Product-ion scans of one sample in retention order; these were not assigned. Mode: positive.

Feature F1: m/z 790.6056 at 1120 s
msms <- data.frame(mz = c(97.0650, 109.1009, 184.0735, 363.2910, 525.5002, 605.5469, 649.5214, 681.0855, 758.3200, 778.5327),
  intensity = c(2, 3, 100, 2, 2, 4, 7, 2, 2, 2))

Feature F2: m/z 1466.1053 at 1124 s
msms <- data.frame(mz = c(732.7124, 733.6515, 734.6033, 746.6615, 747.6666, 748.7541, 915.7047, 916.7513, 917.7316, 1406.1229, 1407.1437),
  intensity = c(73, 100, 39, 10, 15, 6, 3, 6, 3, 2, 4))

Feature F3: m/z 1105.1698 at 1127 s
msms <- data.frame(mz = c(535.1395, 744.1170, 754.7227, 805.9701, 879.1093, 891.1089, 893.3928, 910.7488, 953.2736, 965.2353, 966.4184, 967.1895, 981.2491, 982.4515, 983.2495, 997.4445, 998.3340, 999.2331, 1000.4598, 1041.2406, 1055.2106, 1071.1912, 1073.2662, 1089.3397),
  intensity = c(2, 3, 3, 2, 4, 3, 3, 2, 8, 7, 8, 47, 7, 7, 41, 5, 26, 100, 5, 14, 72, 95, 3, 7))

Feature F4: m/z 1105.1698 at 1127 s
msms <- data.frame(mz = c(682.8404, 738.1509, 739.1268, 743.2580, 755.6975, 771.0504, 817.1710, 818.3085, 843.7333, 864.2229, 878.0804, 892.2617, 952.2443, 965.1909, 966.2725, 980.1319, 982.2379, 997.3133, 998.2018, 998.9722, 1040.2870, 1045.7433, 1054.1777, 1069.0441, 1070.2115, 1072.1097, 1088.1897),
  intensity = c(2, 3, 9, 2, 2, 2, 3, 3, 3, 2, 2, 9, 4, 8, 56, 3, 41, 13, 98, 6, 8, 4, 74, 4, 100, 3, 5))

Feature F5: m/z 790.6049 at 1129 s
msms <- data.frame(mz = c(129.9563, 184.0735, 280.7530, 434.9707, 553.5728, 728.8546, 770.4957),
  intensity = c(7, 100, 5, 5, 6, 6, 5))

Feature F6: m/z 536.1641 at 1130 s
msms <- data.frame(mz = c(147.0659, 149.0451, 167.0556, 221.0847, 223.0640, 225.0434, 239.0954, 281.0515, 299.0622, 326.9662, 341.0182, 344.9770, 355.0703, 359.0291, 415.0373, 503.1078),
  intensity = c(11, 55, 8, 14, 12, 4, 5, 100, 85, 11, 16, 20, 3, 14, 56, 3))

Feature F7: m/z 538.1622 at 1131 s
msms <- data.frame(mz = c(147.0659, 149.0451, 150.0440, 151.0417, 167.0555, 169.0527, 221.0845, 222.0844, 223.0662, 224.0639, 225.0579, 239.0952, 241.0923, 281.0515, 282.0518, 283.0486, 299.0622, 300.0623, 301.0594, 326.9659, 327.9658, 328.9627, 341.0185, 342.0190, 343.0162, 344.9767, 345.9773, 346.9741, 357.0669, 359.0284, 360.0292, 361.0260, 415.0370, 416.0372, 417.0356, 505.1084),
  intensity = c(21, 96, 13, 24, 16, 4, 19, 5, 16, 4, 6, 6, 4, 93, 44, 100, 77, 37, 88, 6, 5, 14, 8, 8, 16, 11, 9, 29, 4, 7, 7, 19, 15, 19, 95, 7))

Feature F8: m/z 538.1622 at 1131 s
msms <- data.frame(mz = c(281.0949, 282.1068, 283.1049, 299.0559, 301.0976, 504.1281, 505.1654, 520.3212, 521.1862, 521.8475),
  intensity = c(9, 5, 11, 3, 3, 6, 41, 21, 100, 3))

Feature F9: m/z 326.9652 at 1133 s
msms <- data.frame(mz = c(88.1139, 136.9631, 170.9227, 203.2038, 207.2426, 221.2065, 235.1424, 237.1979, 239.2422, 251.1972, 266.0695, 267.0035, 281.7943, 290.9407, 299.1319, 308.2326, 309.2693, 310.1924),
  intensity = c(12, 12, 7, 10, 16, 6, 34, 10, 26, 6, 21, 17, 35, 27, 11, 37, 100, 27))

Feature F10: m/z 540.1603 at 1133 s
msms <- data.frame(mz = c(147.0659, 149.0450, 149.0624, 150.0438, 151.0417, 167.0555, 169.0525, 221.0844, 223.0798, 225.0600, 241.0912, 281.0513, 282.0521, 283.0487, 284.0492, 285.0459, 299.0624, 300.0624, 301.0593, 302.0597, 303.0566, 328.9619, 329.9636, 330.9605, 343.0160, 345.0131, 346.9736, 347.9734, 348.9713, 361.0271, 362.0283, 363.0246, 417.0351, 418.0357, 419.0335, 507.1044),
  intensity = c(13, 68, 10, 17, 48, 9, 6, 11, 14, 9, 6, 29, 32, 100, 35, 42, 26, 23, 94, 35, 39, 11, 6, 11, 17, 13, 17, 11, 18, 15, 5, 12, 26, 25, 81, 7))

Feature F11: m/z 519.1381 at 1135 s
msms <- data.frame(mz = c(147.0654, 149.0450, 167.0558, 187.1232, 193.1125, 221.0847, 223.0650, 225.0439, 239.0950, 281.0514, 299.0622, 326.9667, 327.0688, 341.0178, 344.9771, 355.0727, 359.0283, 415.0374, 444.8610, 486.8607),
  intensity = c(13, 75, 10, 2, 2, 15, 6, 7, 5, 100, 90, 16, 2, 17, 35, 4, 11, 26, 2, 2))

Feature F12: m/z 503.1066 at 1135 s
msms <- data.frame(mz = c(147.0659, 149.0450, 167.0556, 221.0847, 239.0952, 281.0515, 299.0622, 326.9663, 341.0181, 344.9770, 359.0291, 399.0055, 415.0372),
  intensity = c(21, 100, 17, 25, 8, 82, 72, 24, 20, 44, 18, 3, 49))

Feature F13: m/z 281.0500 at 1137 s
msms <- data.frame(mz = c(123.0892, 124.9432, 139.0219, 149.9519, 163.1886, 179.0862, 207.2169, 223.1154, 235.2402, 236.7907, 243.0117, 245.2607, 249.1529, 254.9562, 263.2029, 265.1137, 267.1148, 269.0926),
  intensity = c(13, 11, 5, 13, 5, 6, 7, 16, 14, 9, 6, 34, 9, 10, 56, 47, 100, 10))

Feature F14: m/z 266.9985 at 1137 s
msms <- data.frame(mz = c(93.0432, 109.0076, 143.1877, 147.1066, 153.1002, 165.1171, 167.1780, 169.1585, 175.0638, 178.1993, 179.1254, 194.9916, 203.2225, 208.2568, 209.2227, 223.2148, 225.2141, 231.2201, 249.2275, 258.9287),
  intensity = c(16, 19, 6, 28, 26, 23, 42, 53, 8, 8, 22, 11, 21, 18, 36, 11, 39, 56, 100, 28))

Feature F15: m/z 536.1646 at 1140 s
msms <- data.frame(mz = c(147.0659, 149.0451, 167.0557, 221.0849, 223.0641, 225.0435, 239.0956, 281.0516, 299.0623, 326.9663, 341.0184, 344.9771, 355.0699, 359.0292, 415.0375, 503.1074),
  intensity = c(11, 53, 9, 14, 11, 4, 5, 100, 89, 11, 16, 21, 3, 14, 58, 3))

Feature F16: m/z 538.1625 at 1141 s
msms <- data.frame(mz = c(147.0655, 149.0450, 150.0441, 151.0417, 167.0553, 221.0852, 222.0844, 223.0657, 224.0672, 225.0587, 239.0954, 240.0920, 241.0916, 281.0514, 282.0516, 283.0488, 299.0621, 300.0629, 301.0594, 326.9653, 327.9650, 328.9640, 341.0186, 342.0154, 343.0152, 344.9761, 345.9757, 346.9744, 357.0695, 359.0295, 360.0262, 361.0263, 415.0342, 416.0383, 417.0356, 505.1080),
  intensity = c(17, 94, 11, 28, 14, 18, 3, 11, 4, 9, 7, 3, 3, 89, 39, 97, 81, 30, 87, 6, 4, 13, 7, 4, 16, 11, 8, 27, 4, 7, 5, 20, 16, 14, 100, 6))

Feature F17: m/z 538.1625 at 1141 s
msms <- data.frame(mz = c(281.0854, 282.1022, 283.0455, 299.0227, 301.1230, 504.2671, 505.1299, 521.1177, 521.7610),
  intensity = c(7, 4, 10, 2, 2, 2, 38, 100, 3))

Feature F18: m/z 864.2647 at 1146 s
msms <- data.frame(mz = c(101.0483, 136.0812, 149.0453, 150.8997, 154.9594, 165.0013, 174.9914, 184.0734, 221.0849, 223.0645, 225.0437, 237.0797, 266.9973, 274.2492, 281.0516, 285.0103, 299.0620, 341.0170, 352.8897, 355.0709, 359.0283, 405.0361, 415.0403, 429.0864, 541.2462, 555.5121, 658.2626, 786.3459),
  intensity = c(5, 4, 13, 4, 4, 4, 5, 68, 6, 11, 9, 57, 14, 5, 29, 31, 25, 23, 5, 100, 35, 5, 6, 12, 5, 6, 5, 4))

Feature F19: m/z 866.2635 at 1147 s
msms <- data.frame(mz = c(267.0744, 281.0888, 282.1734, 283.1569, 299.1674, 341.0328, 355.0387, 356.0389, 357.0571, 371.1257, 372.1097, 373.1413, 429.1321, 430.1530, 431.2217, 445.2281, 446.2739, 447.2490, 503.0595, 504.2419, 505.1174, 519.0983, 521.2177, 577.2302, 578.2892, 579.2057, 595.1485, 734.6959, 801.1403, 815.5875, 817.1138, 831.2182),
  intensity = c(3, 7, 3, 3, 3, 5, 33, 21, 30, 8, 3, 4, 6, 4, 6, 7, 4, 9, 6, 7, 12, 2, 4, 4, 7, 9, 3, 6, 5, 6, 100, 23))

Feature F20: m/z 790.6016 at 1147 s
msms <- data.frame(mz = c(605.5853, 649.5358, 650.1896, 732.5818),
  intensity = c(24, 100, 2, 15))

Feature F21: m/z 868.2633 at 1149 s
msms <- data.frame(mz = c(282.0133, 283.1015, 299.1207, 355.1230, 356.1901, 357.0355, 358.0009, 359.1487, 371.1476, 372.2427, 373.1963, 374.2643, 430.1303, 431.0238, 433.1371, 445.1567, 446.3580, 447.1797, 448.2086, 449.1816, 504.1333, 505.2017, 506.2104, 507.1771, 521.2640, 523.2545, 578.2370, 579.1405, 580.3040, 581.1590, 803.2532, 817.5484, 818.5494, 819.2396, 831.0109, 833.3179),
  intensity = c(3, 8, 3, 21, 20, 38, 12, 11, 4, 3, 4, 4, 5, 12, 7, 4, 3, 6, 7, 5, 6, 8, 4, 13, 3, 4, 4, 9, 3, 14, 4, 7, 30, 100, 4, 41))

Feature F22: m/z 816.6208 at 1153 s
msms <- data.frame(mz = c(629.6741, 630.6694, 631.6514, 675.6086, 718.7895, 729.1187, 757.6060, 758.7018, 773.0750),
  intensity = c(11, 12, 100, 34, 2, 3, 2, 49, 2))

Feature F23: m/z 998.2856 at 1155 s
msms <- data.frame(mz = c(267.0596, 268.0805, 269.0668, 281.0429, 282.0721, 284.9769, 299.1227, 300.0892, 324.9975, 341.0508, 342.0291, 355.1411, 356.0710, 359.0125, 360.0760, 371.1079, 372.1205, 429.0915, 430.0510, 445.0768, 446.0352, 503.0699, 504.1942, 519.0620, 520.1475, 652.2328, 726.2322, 741.9515, 940.7590, 947.0687, 948.1980, 962.0909, 962.6958, 963.5505, 964.2822),
  intensity = c(5, 2, 2, 17, 7, 2, 6, 5, 4, 12, 8, 37, 20, 4, 3, 17, 12, 57, 43, 17, 11, 37, 44, 6, 4, 4, 4, 5, 2, 3, 5, 4, 4, 36, 100))

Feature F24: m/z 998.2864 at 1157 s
msms <- data.frame(mz = c(251.0427, 267.0706, 281.0343, 284.9543, 297.0935, 299.0579, 325.0978, 341.0725, 355.1074, 358.9727, 371.1143, 371.8492, 429.1618, 445.0671, 503.1006, 519.2582, 593.2866, 651.2531, 725.2474, 741.3575, 947.3380, 961.3621, 962.6532, 963.3440),
  intensity = c(3, 9, 23, 5, 4, 11, 5, 21, 51, 7, 31, 3, 82, 25, 87, 10, 4, 3, 9, 3, 9, 5, 42, 100))

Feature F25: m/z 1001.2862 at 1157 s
msms <- data.frame(mz = c(267.0566, 281.0392, 282.1779, 283.1560, 299.0698, 344.1480, 355.0736, 356.1216, 357.1302, 358.2430, 359.9894, 371.1312, 372.1711, 373.0989, 418.0822, 429.1653, 430.1544, 431.1055, 432.2438, 445.1519, 446.2254, 447.1240, 448.0641, 503.2029, 504.1836, 505.1628, 506.2648, 520.3267, 522.0605, 595.2844, 654.1069, 727.2907, 744.3722, 964.7837, 966.1508, 983.0481),
  intensity = c(2, 8, 9, 5, 4, 3, 16, 13, 11, 7, 3, 10, 6, 4, 3, 14, 9, 19, 12, 7, 4, 8, 10, 7, 27, 23, 18, 5, 3, 3, 3, 3, 4, 10, 100, 2))

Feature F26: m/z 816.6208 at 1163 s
msms <- data.frame(mz = c(629.6095, 630.7653, 631.6407, 675.5791, 758.6077, 773.4871),
  intensity = c(5, 13, 66, 34, 100, 2))

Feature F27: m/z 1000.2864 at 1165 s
msms <- data.frame(mz = c(221.1634, 223.1831, 265.0250, 269.0353, 281.1467, 282.2230, 284.0854, 299.1447, 328.6836, 341.1902, 342.1044, 355.1927, 356.0989, 357.1125, 371.1249, 372.2510, 375.0781, 429.1266, 430.2374, 431.1495, 445.1373, 446.2642, 464.3511, 503.3049, 504.2244, 505.2452, 519.3458, 520.2403, 569.4153, 577.3048, 653.2104, 727.3337, 941.6293, 963.5410, 964.7260, 965.4738),
  intensity = c(6, 3, 5, 4, 14, 11, 3, 3, 2, 9, 5, 34, 16, 16, 3, 3, 3, 48, 17, 33, 14, 3, 4, 32, 8, 27, 5, 13, 3, 4, 3, 8, 5, 12, 38, 100))

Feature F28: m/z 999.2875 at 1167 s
msms <- data.frame(mz = c(249.0192, 281.0721, 282.1139, 285.1604, 298.9391, 323.2346, 325.1483, 326.1250, 341.0738, 342.1550, 351.3535, 355.2161, 356.1042, 358.8846, 360.1675, 371.0784, 429.1602, 430.1699, 445.2786, 446.0864, 503.1685, 504.2310, 509.4313, 520.2042, 594.3594, 652.3561, 725.7305, 726.3501, 755.7889, 827.9633, 853.6146, 896.4324, 910.2668, 940.8472, 962.7007, 964.2015),
  intensity = c(4, 7, 13, 4, 6, 3, 2, 3, 9, 2, 3, 13, 10, 4, 2, 10, 19, 28, 11, 3, 42, 35, 2, 4, 2, 3, 6, 4, 3, 2, 5, 4, 3, 3, 11, 100))

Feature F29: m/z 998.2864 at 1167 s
msms <- data.frame(mz = c(222.9984, 240.9874, 249.0787, 263.0228, 266.9729, 281.0253, 295.1156, 299.0167, 325.0607, 326.9423, 341.0273, 355.1595, 359.1085, 369.1918, 371.1635, 415.0602, 429.0875, 443.8354, 445.1444, 478.4808, 503.1594, 519.0787, 570.5665, 576.9202, 586.5473, 651.1499, 667.2587, 725.1589, 741.1240, 756.6389, 822.6065, 830.7565, 954.8832, 961.0449, 962.4752, 963.3546),
  intensity = c(3, 3, 7, 3, 10, 33, 3, 12, 5, 4, 19, 59, 3, 7, 32, 3, 85, 3, 34, 3, 75, 11, 3, 3, 4, 10, 3, 7, 6, 3, 5, 3, 3, 7, 34, 100))

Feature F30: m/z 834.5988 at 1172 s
msms <- data.frame(mz = c(184.0490, 266.9912, 281.0981, 340.9995, 355.0658, 371.0639, 429.0387, 445.1365, 548.4227, 775.5327),
  intensity = c(100, 3, 3, 4, 12, 21, 17, 13, 2, 8))

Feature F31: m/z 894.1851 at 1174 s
msms <- data.frame(mz = c(147.0660, 149.0450, 167.0557, 207.0324, 221.0848, 225.0433, 239.0953, 266.9969, 281.0514, 285.0092, 299.0621, 326.9663, 341.0186, 344.9782, 355.0697, 359.0291, 400.9864, 415.0387, 418.9937, 460.9524, 475.0043, 534.9706, 594.9379, 608.9885, 612.9456, 652.9277, 668.9570, 683.0056, 743.0913, 748.0343, 834.5307),
  intensity = c(14, 71, 11, 2, 35, 14, 12, 2, 19, 6, 14, 3, 5, 8, 4, 6, 13, 5, 7, 25, 5, 51, 63, 11, 2, 5, 100, 5, 2, 2, 2))

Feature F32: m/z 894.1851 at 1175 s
msms <- data.frame(mz = c(757.1262, 844.5239, 845.2127, 859.1760, 860.3457, 861.2108, 877.1074),
  intensity = c(9, 3, 33, 100, 2, 13, 48))

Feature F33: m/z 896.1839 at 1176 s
msms <- data.frame(mz = c(147.0656, 149.0450, 150.0437, 151.0412, 167.0561, 221.0844, 222.0842, 223.0797, 225.0426, 239.0955, 281.0522, 285.0115, 299.0628, 326.9648, 344.9757, 355.0755, 359.0338, 400.9863, 401.9877, 402.9847, 460.9512, 461.9506, 462.9482, 534.9724, 535.9744, 536.9698, 558.7741, 594.9373, 595.9368, 596.9351, 609.9989, 610.9883, 668.9547, 669.9541, 670.9549, 685.0074),
  intensity = c(17, 80, 9, 8, 11, 31, 7, 5, 11, 12, 14, 7, 6, 6, 5, 4, 6, 9, 5, 4, 12, 8, 16, 14, 12, 31, 4, 16, 19, 55, 4, 7, 14, 33, 100, 4))

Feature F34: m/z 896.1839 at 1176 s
msms <- data.frame(mz = c(759.0767, 773.1083, 846.5234, 847.1655, 861.1074, 862.0242, 863.1537, 878.5650, 879.1966),
  intensity = c(8, 2, 4, 32, 100, 3, 15, 8, 44))

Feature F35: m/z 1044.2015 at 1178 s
msms <- data.frame(mz = c(831.1650, 905.0743, 992.5977, 993.2034, 1009.0932),
  intensity = c(2, 10, 26, 100, 36))

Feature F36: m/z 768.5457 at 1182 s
msms <- data.frame(mz = c(146.9818, 184.0735, 203.1798, 339.2896, 340.2927, 341.2957, 563.5040, 585.4852, 625.5202, 626.5222, 627.5263, 709.4781, 768.5520),
  intensity = c(78, 10, 2, 8, 10, 6, 42, 100, 3, 7, 37, 55, 32))

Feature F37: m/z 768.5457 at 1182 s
msms <- data.frame(mz = c(585.5876, 625.6642, 626.6946, 627.6399, 709.5616),
  intensity = c(18, 7, 44, 64, 100))

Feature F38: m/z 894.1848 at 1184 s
msms <- data.frame(mz = c(757.2192, 771.1708, 787.1555, 845.1960, 859.1895, 861.1953, 875.7889, 877.1367, 878.0717),
  intensity = c(4, 25, 49, 15, 34, 6, 9, 100, 5))

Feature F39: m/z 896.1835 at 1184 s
msms <- data.frame(mz = c(759.2093, 772.2679, 773.2778, 787.3547, 788.4112, 789.1990, 790.1209, 847.1926, 861.2071, 863.3073, 878.3106, 879.2286, 880.2452),
  intensity = c(3, 3, 20, 3, 9, 42, 2, 12, 34, 7, 22, 100, 2))

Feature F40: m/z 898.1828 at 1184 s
msms <- data.frame(mz = c(761.1423, 773.2768, 774.2256, 775.2435, 789.0311, 790.1396, 791.2116, 792.1223, 849.2553, 863.1589, 864.3201, 865.2510, 879.8229, 881.1063, 882.0444),
  intensity = c(3, 4, 5, 21, 8, 11, 31, 2, 15, 26, 2, 5, 4, 100, 5))

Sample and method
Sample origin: Homo sapiens
MS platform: LTQ Orbitrap Velos
Sample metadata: method: lipidomics LC-MS/MS positive mode, LTQ Orbitrap Velos; extract: chloroform/methanol lipid phase (MPLEx); material: hepatocarcinoma cell line cells; time: 24 h; treatment: Ebola virus infection
Project: Hepatocarcinoma cell line Lipidome response to Ebola (GNPS)
Keywords: omics, lipidomics, Ebola
